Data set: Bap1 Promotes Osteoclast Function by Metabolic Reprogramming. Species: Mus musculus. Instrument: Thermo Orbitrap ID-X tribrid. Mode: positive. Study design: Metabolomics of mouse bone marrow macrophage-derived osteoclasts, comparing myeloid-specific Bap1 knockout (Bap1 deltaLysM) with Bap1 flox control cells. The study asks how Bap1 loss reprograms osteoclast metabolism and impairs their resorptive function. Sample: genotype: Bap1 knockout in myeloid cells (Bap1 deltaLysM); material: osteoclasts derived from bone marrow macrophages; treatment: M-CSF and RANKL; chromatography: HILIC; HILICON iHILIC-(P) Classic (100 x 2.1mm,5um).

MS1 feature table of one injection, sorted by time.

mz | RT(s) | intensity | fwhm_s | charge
141.113 | 14 | 2.7e4 | 40 | -
152.071 | 14 | 2.4e4 | 38 | -
290.269 | 14 | 2.3e4 | 46 | -
196.133 | 14 | 2.0e4 | 40 | -
137.096 | 14 | 1.9e4 | 40 | -
152.082 | 14 | 1.9e4 | 43 | -
195.123 | 14 | 1.8e4 | 47 | -
111.080 | 14 | 1.8e4 | 38 | -
73.076 | 14 | 1.7e4 | 15 | -
276.196 | 14 | 1.6e4 | 17 | -
151.097 | 14 | 1.5e4 | 38 | -
139.075 | 14 | 1.4e4 | 38 | -
225.135 | 14 | 1.4e4 | 40 | -
126.091 | 14 | 1.3e4 | 15 | -
318.191 | 14 | 1.2e4 | 36 | -
192.088 | 14 | 1.2e4 | 38 | -
146.081 | 14 | 1.1e4 | 36 | -
128.082 | 14 | 1.0e4 | 19 | -
380.228 | 14 | 1.0e4 | 23 | -
149.071 | 14 | 9.1e3 | 36 | -
408.259 | 14 | 9.0e3 | 15 | -
208.108 | 14 | 8.6e3 | 36 | -
151.061 | 14 | 8.2e3 | 40 | -
155.081 | 14 | 7.3e3 | 38 | -
290.160 | 14 | 7.3e3 | 38 | -
138.055 | 14 | 7.3e3 | 36 | -
171.121 | 14 | 7.0e3 | 21 | -
102.091 | 14 | 6.7e3 | 38 | -
406.280 | 14 | 6.5e3 | 34 | -
131.082 | 14 | 6.5e3 | 36 | -
191.118 | 14 | 6.1e3 | 19 | -
161.096 | 14 | 6.0e3 | 10 | -
181.097 | 14 | 5.5e3 | 36 | -
100.112 | 14 | 4.7e3 | 17 | -
338.342 | 16 | 1.3e4 | 38 | -
231.124 | 16 | 1.1e4 | 32 | -
139.112 | 16 | 8.3e3 | 36 | -
150.066 | 16 | 7.0e3 | 40 | -
300.202 | 16 | 6.9e3 | 34 | -
177.096 | 16 | 6.0e3 | 34 | -
